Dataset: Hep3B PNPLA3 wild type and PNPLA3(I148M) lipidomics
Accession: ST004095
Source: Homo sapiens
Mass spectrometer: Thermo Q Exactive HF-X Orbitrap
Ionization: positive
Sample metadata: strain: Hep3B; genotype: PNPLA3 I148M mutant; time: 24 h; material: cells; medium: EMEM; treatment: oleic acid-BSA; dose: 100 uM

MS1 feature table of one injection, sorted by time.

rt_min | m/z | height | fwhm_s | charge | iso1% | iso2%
21.06 | 1036.8889 | 4.1e6 | 4 | 1 | 69 | -
21.06 | 1001.7915 | 3.5e6 | 4 | 1 | 85 | 48
21.06 | 687.6304 | 2.5e6 | 17 | - | - | -
21.06 | 274.2735 | 2.2e6 | 19 | - | - | -
21.06 | 729.6574 | 2.1e6 | 12 | - | - | -
21.06 | 313.3208 | 1.7e6 | 14 | - | - | -
21.06 | 725.6866 | 1.7e6 | 10 | 1 | 56 | -
21.06 | 760.5827 | 1.7e6 | 15 | - | - | -
21.06 | 419.3150 | 1.7e6 | 14 | - | - | -
21.06 | 759.6716 | 1.6e6 | 19 | - | - | -
21.06 | 1943.6945 | 1.1e6 | 4 | - | - | -
21.06 | 556.4417 | 9.5e5 | 6 | - | - | -
21.06 | 679.5662 | 8.7e5 | 4 | - | - | -
21.06 | 512.3000 | 8.6e5 | 7 | - | - | -
21.06 | 971.9425 | 8.0e5 | 5 | - | - | -
21.06 | 504.0405 | 7.2e5 | 4 | - | - | -
21.08 | 665.6543 | 4.2e6 | 22 | - | - | -
21.08 | 1893.6766 | 3.2e6 | 4 | 1 | 120 | -
21.08 | 995.8800 | 3.1e6 | 4 | 1 | 37 | -
21.08 | 994.8772 | 2.9e6 | 4 | - | - | -
21.08 | 1059.9103 | 1.4e6 | 4 | - | - | -
21.08 | 713.6550 | 1.1e6 | 11 | - | - | -
21.09 | 951.7764 | 7.2e6 | 5 | 1 | 78 | 41
21.09 | 972.8919 | 5.4e6 | 4 | 1 | 61 | -
21.11 | 1848.6214 | 6.8e6 | 5 | 1 | 142 | 81
21.11 | 1867.6610 | 3.8e6 | 4 | 1 | 141 | 105
21.11 | 913.8196 | 3.7e6 | 5 | - | - | -
21.12 | 204.9587 | 7.6e6 | 4 | - | - | -
21.12 | 939.2139 | 6.2e6 | 5 | - | - | -
21.12 | 204.8472 | 6.0e6 | 4 | 3 | 42 | -
21.12 | 922.5942 | 5.4e6 | 6 | - | - | -
21.12 | 971.8785 | 5.1e6 | 5 | - | - | -
21.12 | 205.0702 | 4.9e6 | 4 | - | - | -
21.12 | 232.7071 | 4.2e6 | 5 | 2 | 31 | -
21.12 | 204.9648 | 3.9e6 | 4 | - | - | -
21.12 | 940.2296 | 3.8e6 | 6 | - | - | -
21.12 | 232.7143 | 3.7e6 | 6 | 2 | 31 | -
21.12 | 923.5842 | 3.6e6 | 5 | - | - | -
21.12 | 205.0761 | 2.7e6 | 4 | - | - | -
21.12 | 232.9649 | 2.5e6 | 5 | - | - | -
21.12 | 232.8358 | 1.6e6 | 4 | - | - | -
21.14 | 214.4732 | 4.9e6 | 12 | - | - | -
21.14 | 232.9581 | 2.6e6 | 4 | - | - | -
21.15 | 202.0682 | 6.1e6 | 5 | - | - | -
21.15 | 1823.6044 | 5.9e6 | 4 | 1 | 64 | -
21.15 | 201.9567 | 4.5e6 | 4 | - | - | -
21.15 | 202.1798 | 3.6e6 | 4 | - | - | -
21.15 | 202.1852 | 2.0e6 | 4 | - | - | -
21.17 | 214.4688 | 5.0e6 | 8 | - | - | -
21.17 | 226.4546 | 2.0e6 | 5 | - | - | -
21.18 | 1797.5915 | 6.1e6 | 5 | 1 | 67 | -
21.18 | 960.8537 | 6.0e6 | 5 | 1 | 94 | -
21.18 | 913.8649 | 5.0e6 | 5 | - | - | -
21.18 | 897.9126 | 4.7e6 | 5 | - | - | -
21.18 | 925.7621 | 3.4e6 | 8 | 1 | 63 | -
21.18 | 226.2035 | 3.3e6 | 5 | - | - | -
21.18 | 226.2103 | 2.8e6 | 6 | - | - | -
21.18 | 226.4607 | 2.2e6 | 6 | - | - | -
21.18 | 887.8062 | 2.2e6 | 4 | - | - | -
21.20 | 302.7905 | 1.9e6 | 5 | - | - | -
21.21 | 1770.5739 | 5.1e6 | 4 | 1 | 126 | 76
21.21 | 871.2448 | 4.8e6 | 4 | - | - | -
21.21 | 1528.4057 | 2.8e6 | 6 | - | - | -
21.23 | 934.8424 | 7.0e6 | 4 | 1 | 58 | -
21.23 | 1744.5529 | 3.9e6 | 4 | 1 | 109 | 67
21.23 | 219.6998 | 3.0e6 | 5 | - | - | -
21.23 | 887.5009 | 2.6e6 | 6 | - | - | -
21.23 | 219.7063 | 2.5e6 | 4 | - | - | -
21.23 | 641.6049 | 2.3e6 | 4 | - | - | -
21.23 | 1886.7427 | 2.1e6 | 7 | 1 | 110 | -
21.23 | 219.9509 | 1.9e6 | 4 | - | - | -
21.23 | 219.9568 | 1.8e6 | 4 | - | - | -
21.24 | 899.7442 | 5.0e6 | 4 | 1 | 57 | -
21.24 | 640.6030 | 3.2e6 | 6 | - | - | -
21.24 | 1007.8853 | 2.4e6 | 7 | - | - | -
21.24 | 614.4832 | 1.7e6 | 47 | - | - | -
21.26 | 1476.3734 | 3.3e6 | 4 | 1 | 46 | -
21.26 | 213.1961 | 1.5e6 | 4 | - | - | -
21.27 | 908.8250 | 7.1e6 | 4 | 1 | 54 | -
21.27 | 873.7300 | 6.1e6 | 4 | 1 | 38 | -
21.27 | 1501.3844 | 5.0e6 | 7 | 1 | 106 | -
21.27 | 570.4572 | 2.0e6 | 35 | - | - | -
21.27 | 394.3525 | 1.1e6 | 7 | - | - | -
21.29 | 845.5698 | 3.0e6 | 4 | - | - | -
21.29 | 981.8658 | 2.3e6 | 6 | - | - | -
21.29 | 1912.7590 | 1.6e6 | 4 | 1 | 42 | -
21.29 | 846.5567 | 1.6e6 | 4 | - | - | -
21.30 | 1237.1551 | 3.8e6 | 4 | 1 | 98 | 32
21.30 | 671.5736 | 2.9e6 | 4 | - | - | -
21.30 | 994.8785 | 2.5e6 | 6 | 1 | 73 | -
21.30 | 243.2107 | 2.0e6 | 5 | - | - | -
21.30 | 1833.7052 | 1.6e6 | 4 | - | - | -
21.30 | 1835.7160 | 1.5e6 | 4 | - | - | -
21.30 | 1268.1274 | 1.4e6 | 4 | 1 | 96 | -
21.30 | 259.2419 | 1.4e6 | 4 | - | - | -
21.30 | 203.1792 | 8.4e5 | 5 | - | - | -
21.30 | 273.2573 | 7.7e5 | 4 | - | - | -
21.32 | 1289.1873 | 6.4e6 | 7 | 1 | 93 | 57
21.32 | 1807.6930 | 6.2e6 | 4 | 1 | 128 | 85
21.32 | 902.8171 | 3.7e6 | 15 | 1 | 84 | -
21.32 | 876.8011 | 3.2e6 | 16 | - | - | -
21.32 | 1859.7240 | 3.1e6 | 4 | 1 | 143 | 108
21.32 | 614.5868 | 2.6e6 | 5 | 1 | 49 | -
21.32 | 1013.8488 | 2.4e6 | 4 | 1 | 66 | -
21.32 | 1194.1119 | 2.3e6 | 4 | - | - | -
21.32 | 257.2261 | 1.5e6 | 4 | - | - | -
21.32 | 287.2730 | 1.4e6 | 5 | - | - | -
21.32 | 229.1949 | 1.1e6 | 5 | - | - | -
21.32 | 233.2262 | 8.4e5 | 5 | - | - | -
21.32 | 420.3184 | 6.9e5 | 14 | - | - | -
21.32 | 219.2105 | 6.1e5 | 5 | - | - | -
21.32 | 848.7706 | 5.8e5 | 13 | - | - | -
21.33 | 949.8187 | 5.7e6 | 5 | 1 | 62 | 24
21.33 | 968.8638 | 4.3e6 | 6 | 1 | 57 | -
21.33 | 1341.2195 | 3.0e6 | 5 | 1 | 95 | 49
21.33 | 697.5888 | 2.9e6 | 5 | 1 | 37 | -
21.33 | 962.8214 | 1.9e6 | 9 | - | - | -
21.33 | 367.3356 | 1.3e6 | 12 | - | - | -
21.33 | 954.8466 | 1.3e6 | 5 | 1 | 81 | -
21.33 | 215.1792 | 1.2e6 | 5 | - | - | -
21.33 | 273.1847 | 8.6e5 | 13 | - | - | -
21.33 | 1294.1401 | 6.5e5 | 4 | - | - | -
21.33 | 649.5917 | 5.9e5 | 6 | - | - | -
21.33 | 790.5887 | 5.8e5 | 13 | - | - | -
21.35 | 745.6559 | 7.1e6 | 13 | - | - | -
21.35 | 916.8321 | 3.1e6 | 6 | 1 | 78 | -
21.35 | 987.8332 | 2.9e6 | 7 | 1 | 72 | -
21.35 | 383.3669 | 2.5e6 | 5 | 1 | 29 | -
21.35 | 965.7933 | 1.5e6 | 5 | 1 | 83 | -
21.35 | 1251.1708 | 1.0e6 | 4 | 1 | 96 | -
21.35 | 1003.8085 | 8.6e5 | 6 | - | - | -
21.35 | 1020.8955 | 7.3e5 | 4 | - | - | -
21.35 | 408.3682 | 6.6e5 | 12 | - | - | -
21.35 | 424.3627 | 6.5e5 | 11 | - | - | -
21.35 | 1038.9071 | 5.7e5 | 5 | 1 | 92 | -
21.36 | 971.8814 | 6.2e6 | 12 | - | - | -
21.36 | 645.5807 | 2.1e6 | 5 | 1 | 49 | -
21.36 | 1000.8904 | 1.9e6 | 6 | 1 | 60 | 32
21.36 | 744.6654 | 1.6e6 | 5 | - | - | -
21.36 | 383.3304 | 1.1e6 | 8 | - | - | -
21.36 | 617.5502 | 1.0e6 | 6 | - | - | -
21.36 | 739.5754 | 9.3e5 | 9 | - | - | -
21.36 | 1303.2025 | 9.0e5 | 9 | 1 | 67 | -
21.36 | 746.5628 | 8.1e5 | 16 | - | - | -
21.36 | 1846.6827 | 8.1e5 | 5 | - | - | -
21.36 | 1568.4364 | 7.8e5 | 7 | - | - | -
21.36 | 1329.2205 | 6.7e5 | 8 | - | - | -
21.36 | 659.5131 | 5.8e5 | 12 | - | - | -
21.38 | 723.6015 | 6.4e6 | 14 | 1 | 44 | 14
21.38 | 890.8165 | 4.4e6 | 5 | 1 | 65 | -
21.38 | 961.8175 | 2.5e6 | 10 | - | - | -
21.38 | 591.5344 | 2.4e6 | 8 | 1 | 52 | -
21.38 | 1367.2338 | 1.8e6 | 6 | 1 | 95 | 53
21.38 | 707.6057 | 1.2e6 | 13 | - | - | -
21.38 | 1393.2508 | 1.2e6 | 4 | 1 | 85 | 45
21.38 | 850.7844 | 1.2e6 | 14 | - | - | -
21.38 | 565.5662 | 1.1e6 | 26 | - | - | -
21.38 | 313.1431 | 1.1e6 | 15 | - | - | -
21.38 | 589.5549 | 8.9e5 | 4 | 1 | 36 | -
21.38 | 1037.8520 | 7.0e5 | 4 | - | - | -
21.38 | 888.8370 | 7.0e5 | 6 | 1 | 54 | -
21.38 | 546.2850 | 6.3e5 | 11 | - | - | -
21.38 | 672.5257 | 6.2e5 | 11 | - | - | -
21.38 | 977.7931 | 6.2e5 | 7 | - | - | -
21.38 | 1059.9135 | 6.1e5 | 9 | - | - | -
21.38 | 688.6343 | 6.1e5 | 11 | - | - | -
21.38 | 1858.6820 | 5.6e5 | 5 | - | - | -
21.39 | 939.7776 | 4.6e6 | 5 | 1 | 66 | 29
21.39 | 974.8733 | 4.6e6 | 5 | 1 | 67 | 29
21.39 | 746.6582 | 3.8e6 | 13 | - | - | -
21.39 | 1820.6682 | 1.7e6 | 5 | 1 | 77 | -
21.39 | 1620.4666 | 1.4e6 | 3 | - | - | -
21.39 | 702.5381 | 1.1e6 | 226 | - | - | -
21.39 | 927.0457 | 1.1e6 | 5 | - | - | -
21.39 | 910.7580 | 1.0e6 | 4 | - | - | -
21.39 | 1420.2670 | 9.1e5 | 4 | - | - | -
21.39 | 1619.4648 | 8.7e5 | 4 | - | - | -
21.39 | 1005.8570 | 8.7e5 | 12 | - | - | -
21.39 | 911.7469 | 7.4e5 | 4 | - | - | -
21.39 | 743.6773 | 7.3e5 | 11 | - | - | -
21.39 | 679.6340 | 6.0e5 | 13 | - | - | -
21.39 | 295.2265 | 5.4e5 | 10 | - | - | -
21.39 | 1356.2365 | 5.2e5 | 8 | - | - | -
21.41 | 970.8791 | 7.1e6 | 13 | - | - | -
21.41 | 619.5658 | 6.0e6 | 6 | 1 | 33 | 10
21.41 | 862.8218 | 4.9e6 | 4 | 1 | 57 | -
21.41 | 942.8478 | 2.5e6 | 4 | 1 | 58 | -
21.41 | 864.7981 | 1.0e6 | 5 | - | - | -
21.41 | 885.0843 | 7.6e5 | 5 | - | - | -
21.41 | 1593.4469 | 7.1e5 | 6 | 1 | 137 | -
21.41 | 239.1487 | 5.8e5 | 5 | - | - | -
21.41 | 226.9513 | 5.8e5 | 12 | - | - | -
21.41 | 786.5993 | 5.7e5 | 13 | - | - | -
21.42 | 1060.9264 | 2.9e6 | 7 | 1 | 91 | 57
21.42 | 1793.6459 | 1.7e6 | 5 | 1 | 134 | 85
21.42 | 563.5396 | 1.2e6 | 7 | 1 | 36 | -
21.42 | 900.6831 | 8.1e5 | 5 | - | - | -
21.42 | 1079.9458 | 8.1e5 | 10 | - | - | -
21.42 | 851.7880 | 7.6e5 | 12 | - | - | -
21.44 | 948.8573 | 4.8e6 | 5 | 1 | 63 | 20
21.44 | 913.7621 | 3.9e6 | 5 | 1 | 65 | 26
21.44 | 996.8946 | 3.1e6 | 10 | 1 | 83 | -
21.44 | 1039.8649 | 1.5e6 | 6 | 1 | 95 | -
21.44 | 271.1514 | 1.2e6 | 13 | - | - | -
21.44 | 760.5831 | 1.1e6 | 27 | 1 | 56 | -
21.44 | 1767.6362 | 1.1e6 | 5 | 1 | 118 | 94
21.44 | 234.0970 | 9.7e5 | 15 | - | - | -
21.44 | 760.6723 | 8.4e5 | 16 | - | - | -
21.44 | 1090.9362 | 5.8e5 | 5 | 1 | 78 | -
21.45 | 593.5496 | 2.9e6 | 5 | 1 | 43 | -
21.45 | 836.8056 | 2.5e6 | 5 | 1 | 64 | -
21.45 | 1027.9122 | 1.1e6 | 15 | - | - | -
21.45 | 732.5497 | 8.0e5 | 13 | - | - | -
21.45 | 204.0977 | 6.7e5 | 14 | - | - | -
21.45 | 739.7027 | 5.4e5 | 11 | - | - | -
21.47 | 871.7725 | 4.3e6 | 5 | 1 | 66 | 21
21.47 | 381.3514 | 1.7e6 | 4 | - | - | -
21.47 | 565.5187 | 1.5e6 | 7 | 1 | 44 | -
21.47 | 887.7468 | 1.5e6 | 4 | - | - | -
21.47 | 874.7839 | 9.6e5 | 5 | 1 | 61 | -
21.47 | 923.8483 | 9.4e5 | 4 | - | - | -
21.47 | 504.0408 | 8.6e5 | 13 | - | - | -
21.47 | 680.6364 | 7.5e5 | 8 | - | - | -
21.47 | 285.2423 | 7.2e5 | 5 | - | - | -
21.47 | 708.6082 | 6.3e5 | 14 | - | - | -
21.48 | 654.6182 | 3.3e6 | 4 | - | - | -
21.48 | 980.8639 | 3.1e6 | 5 | 1 | 75 | -
21.48 | 1317.2185 | 1.6e6 | 4 | - | - | -
21.48 | 1064.9214 | 6.1e5 | 5 | - | - | -
21.48 | 1022.9097 | 5.7e5 | 4 | - | - | -
21.48 | 1029.8246 | 5.2e5 | 4 | 1 | 81 | -
21.50 | 1291.2029 | 6.4e6 | 4 | 1 | 98 | 51
21.51 | 1381.2497 | 7.0e6 | 4 | 1 | 94 | 63
21.51 | 749.6200 | 4.6e6 | 4 | 1 | 41 | -
21.51 | 771.6787 | 1.9e6 | 8 | - | - | -
21.51 | 700.6065 | 1.6e6 | 27 | - | - | -
21.51 | 989.8472 | 1.5e6 | 13 | - | - | -
21.51 | 282.2789 | 1.1e6 | 226 | - | - | -
21.51 | 243.2106 | 9.6e5 | 5 | - | - | -
21.51 | 723.5100 | 9.0e5 | 14 | - | - | -
21.53 | 1000.9203 | 3.6e6 | 7 | 1 | 78 | -
21.53 | 950.2653 | 3.3e6 | 6 | - | - | -
21.53 | 968.6346 | 2.8e6 | 5 | - | - | -
21.53 | 999.9082 | 2.7e6 | 5 | - | - | -
21.53 | 1691.4672 | 2.7e6 | 4 | - | - | -
21.53 | 684.6110 | 2.4e6 | 27 | - | - | -
21.53 | 1925.7401 | 2.2e6 | 5 | 1 | 106 | -
21.53 | 384.3255 | 1.2e6 | 28 | - | - | -
21.53 | 257.2262 | 1.1e6 | 4 | - | - | -
21.54 | 967.6158 | 4.1e6 | 5 | - | - | -
21.54 | 951.2474 | 2.8e6 | 5 | - | - | -
21.54 | 239.7149 | 2.1e6 | 5 | - | - | -
21.54 | 998.9047 | 2.0e6 | 5 | - | - | -
21.54 | 959.7346 | 1.9e6 | 5 | - | - | -
21.54 | 239.7223 | 1.8e6 | 5 | - | - | -
21.54 | 1904.6917 | 1.7e6 | 5 | - | - | -
21.54 | 239.9658 | 1.4e6 | 5 | - | - | -
21.54 | 239.9729 | 1.1e6 | 5 | - | - | -
21.54 | 211.1883 | 1.1e6 | 4 | - | - | -
21.56 | 1659.4954 | 6.9e6 | 4 | 1 | 125 | 89
21.56 | 958.3428 | 1.5e6 | 4 | - | - | -
21.56 | 713.6554 | 1.4e6 | 10 | - | - | -
21.56 | 540.4472 | 1.3e6 | 28 | - | - | -
21.56 | 302.7906 | 1.2e6 | 19 | - | - | -
21.56 | 941.8554 | 8.7e5 | 6 | - | - | -
21.57 | 577.5186 | 7.2e6 | 10 | 1 | 41 | -
21.57 | 703.6257 | 6.2e6 | 229 | - | - | -
21.57 | 974.9089 | 3.4e6 | 6 | 1 | 66 | -
21.57 | 658.5956 | 1.9e6 | 12 | - | - | -
21.57 | 1878.6700 | 1.9e6 | 4 | 1 | 144 | 99
21.57 | 233.4623 | 1.2e6 | 6 | - | - | -
21.57 | 703.6543 | 1.2e6 | 26 | - | - | -
21.57 | 701.5823 | 1.1e6 | 7 | - | - | -
21.57 | 639.5815 | 1.0e6 | 13 | - | - | -
21.59 | 953.7930 | 6.4e6 | 7 | 1 | 67 | 26
21.59 | 1852.6495 | 2.5e6 | 3 | 1 | 103 | -
21.59 | 666.6575 | 2.0e6 | 26 | - | - | -
21.59 | 932.3444 | 1.3e6 | 5 | - | - | -
21.59 | 933.3495 | 1.3e6 | 4 | - | - | -
21.59 | 663.6389 | 1.1e6 | 20 | - | - | -
21.59 | 556.4416 | 1.0e6 | 22 | - | - | -
21.59 | 644.4940 | 9.1e5 | 25 | - | - | -
21.60 | 924.5926 | 3.8e6 | 7 | - | - | -
21.60 | 941.2462 | 3.7e6 | 7 | - | - | -
21.60 | 770.6806 | 2.6e6 | 3 | - | - | -
21.60 | 925.5821 | 2.5e6 | 7 | - | - | -
21.60 | 942.2639 | 2.4e6 | 7 | - | - | -
21.60 | 274.2738 | 1.9e6 | 228 | - | - | -
21.60 | 233.2114 | 1.5e6 | 7 | - | - | -
21.60 | 233.2182 | 1.3e6 | 7 | - | - | -
21.60 | 584.4726 | 1.1e6 | 27 | - | - | -
21.60 | 717.6128 | 1.1e6 | 26 | - | - | -
21.60 | 204.0976 | 8.6e5 | 9 | - | - | -
21.60 | 549.4867 | 8.6e5 | 3 | - | - | -
21.62 | 666.6002 | 2.0e6 | 21 | - | - | -
21.62 | 1013.9201 | 1.2e6 | 8 | - | - | -
21.62 | 681.5958 | 9.6e5 | 7 | - | - | -
21.62 | 725.6083 | 8.3e5 | 8 | - | - | -
21.62 | 226.7141 | 7.8e5 | 4 | - | - | -
21.62 | 246.2425 | 6.9e5 | 17 | - | - | -
21.63 | 956.8638 | 5.2e6 | 5 | 1 | 83 | -
21.63 | 687.6305 | 3.4e6 | 33 | 1 | 32 | -
21.63 | 702.6503 | 2.3e6 | 57 | - | - | -
21.63 | 967.8791 | 1.8e6 | 29 | - | - | -
21.63 | 1826.6421 | 1.7e6 | 4 | 1 | 124 | 89
21.63 | 226.9648 | 8.3e5 | 5 | - | - | -
21.63 | 226.9586 | 7.5e5 | 5 | - | - | -
21.63 | 234.0969 | 7.0e5 | 6 | - | - | -
21.63 | 761.5881 | 6.0e5 | 5 | - | - | -
21.65 | 927.7764 | 7.2e6 | 5 | 1 | 50 | 24
21.65 | 898.9163 | 3.2e6 | 4 | - | - | -
21.65 | 914.8840 | 3.1e6 | 4 | - | - | -
21.65 | 915.9012 | 2.1e6 | 4 | - | - | -
21.65 | 899.9076 | 2.0e6 | 5 | - | - | -
21.65 | 949.8961 | 1.7e6 | 5 | - | - | -
21.65 | 226.7076 | 1.1e6 | 6 | - | - | -
21.65 | 877.8045 | 1.0e6 | 7 | - | - | -
21.65 | 256.2632 | 8.7e5 | 6 | - | - | -
21.65 | 679.6332 | 8.3e5 | 6 | - | - | -
21.65 | 285.2421 | 8.2e5 | 6 | - | - | -
21.66 | 1801.6199 | 1.8e6 | 4 | - | - | -
21.66 | 352.2453 | 1.0e6 | 7 | - | - | -
21.66 | 990.8503 | 1.0e6 | 6 | - | - | -
21.66 | 504.0408 | 9.7e5 | 5 | - | - | -
21.66 | 394.3521 | 7.2e5 | 6 | - | - | -
21.67 | 1036.9249 | 6.9e6 | 5 | 1 | 85 | 27
21.67 | 1769.6465 | 6.3e6 | 3 | 1 | 126 | -
21.67 | 937.8642 | 3.5e6 | 4 | - | - | -
21.67 | 1079.9453 | 7.4e5 | 5 | - | - | -
21.67 | 512.3000 | 6.9e5 | 7 | - | - | -
21.67 | 218.2111 | 5.8e5 | 6 | - | - | -
21.69 | 901.7619 | 4.1e6 | 4 | 1 | 58 | -
21.69 | 551.5032 | 3.0e6 | 5 | 1 | 34 | -
21.69 | 922.8725 | 2.4e6 | 5 | - | - | -
21.69 | 496.4206 | 1.0e6 | 210 | - | - | -
21.69 | 290.2686 | 7.4e5 | 6 | - | - | -
21.69 | 681.4829 | 6.0e5 | 5 | - | - | -
21.69 | 231.0931 | 5.6e5 | 8 | - | - | -
21.71 | 1339.2798 | 4.0e6 | 4 | - | - | -
21.71 | 383.3670 | 3.1e6 | 5 | - | - | -
21.71 | 758.6808 | 2.8e6 | 6 | 1 | 78 | -
21.71 | 663.6078 | 2.8e6 | 5 | 1 | 54 | -
21.71 | 381.3514 | 2.2e6 | 4 | - | - | -
21.71 | 338.3414 | 1.5e6 | 224 | - | - | -
21.71 | 273.1845 | 8.7e5 | 5 | - | - | -
21.71 | 452.3940 | 7.8e5 | 7 | - | - | -
21.71 | 420.3182 | 7.6e5 | 5 | - | - | -
21.72 | 1991.9699 | 7.4e6 | 4 | 1 | 70 | -
21.72 | 1316.2943 | 3.3e6 | 4 | 1 | 77 | -
21.72 | 1331.2272 | 2.9e6 | 4 | 1 | 107 | -
21.72 | 680.6337 | 2.8e6 | 4 | - | - | -
21.72 | 1352.2950 | 1.5e6 | 7 | 1 | 111 | -
21.72 | 1301.2645 | 1.3e6 | 4 | - | - | -
21.74 | 674.6709 | 4.8e6 | 4 | - | - | -
21.74 | 369.4098 | 1.8e6 | 4 | - | - | -
21.74 | 207.2105 | 1.4e6 | 7 | - | - | -
21.74 | 367.3352 | 1.1e6 | 7 | - | - | -
21.75 | 313.2885 | 4.4e6 | 6 | 1 | 28 | -
21.75 | 245.2261 | 3.4e6 | 7 | - | - | -
21.75 | 651.6077 | 3.0e6 | 6 | 1 | 56 | -
21.75 | 285.2572 | 2.4e6 | 7 | - | - | -
21.75 | 235.2417 | 2.1e6 | 7 | - | - | -
21.75 | 219.7604 | 1.9e6 | 4 | - | - | -
21.75 | 737.6955 | 1.8e6 | 6 | 1 | 70 | -
21.75 | 386.3773 | 1.8e6 | 6 | - | - | -
21.75 | 271.2416 | 1.7e6 | 5 | - | - | -
21.75 | 219.8722 | 1.3e6 | 4 | - | - | -
21.75 | 219.6492 | 1.3e6 | 4 | - | - | -
21.75 | 689.5632 | 1.2e6 | 7 | - | - | -
21.77 | 273.2574 | 7.6e6 | 7 | 1 | 22 | -
21.77 | 247.2418 | 7.2e6 | 7 | 1 | 23 | -
21.77 | 233.2262 | 6.9e6 | 7 | 1 | 17 | -
21.77 | 203.1794 | 6.3e6 | 7 | 1 | 19 | -
21.77 | 201.1636 | 6.0e6 | 7 | 1 | 19 | -
21.77 | 217.1949 | 5.1e6 | 7 | - | - | -
21.77 | 261.2575 | 4.9e6 | 6 | 1 | 28 | -
21.77 | 205.1948 | 3.6e6 | 6 | - | - | -
21.77 | 299.2731 | 3.3e6 | 5 | - | - | -
21.77 | 255.2105 | 2.2e6 | 7 | - | - | -
21.77 | 241.1947 | 1.8e6 | 4 | - | - | -
21.77 | 739.7041 | 1.3e6 | 12 | - | - | -
21.77 | 231.2105 | 1.2e6 | 7 | - | - | -
21.77 | 249.2574 | 1.2e6 | 7 | - | - | -
21.77 | 512.4155 | 1.0e6 | 23 | - | - | -
21.77 | 571.4603 | 6.7e5 | 21 | - | - | -
21.78 | 219.2106 | 6.0e6 | 7 | 1 | 20 | -
21.78 | 218.9776 | 3.6e6 | 5 | - | - | -
21.78 | 221.2261 | 2.9e6 | 6 | - | - | -
21.78 | 327.3043 | 2.7e6 | 7 | - | - | -
21.78 | 218.8662 | 2.5e6 | 5 | 3 | 51 | -
21.78 | 219.0891 | 2.5e6 | 5 | - | - | -
21.78 | 218.9844 | 1.9e6 | 4 | - | - | -
21.78 | 724.6611 | 1.2e6 | 4 | - | - | -
21.78 | 219.0956 | 1.2e6 | 5 | - | - | -
21.78 | 286.2611 | 1.1e6 | 9 | - | - | -
21.78 | 330.0536 | 9.2e5 | 4 | - | - | -
21.80 | 746.6571 | 3.8e6 | 15 | - | - | -
21.80 | 367.2853 | 3.7e6 | 8 | - | - | -
21.80 | 371.4340 | 3.6e6 | 7 | - | - | -
21.80 | 214.4708 | 2.9e6 | 9 | - | - | -
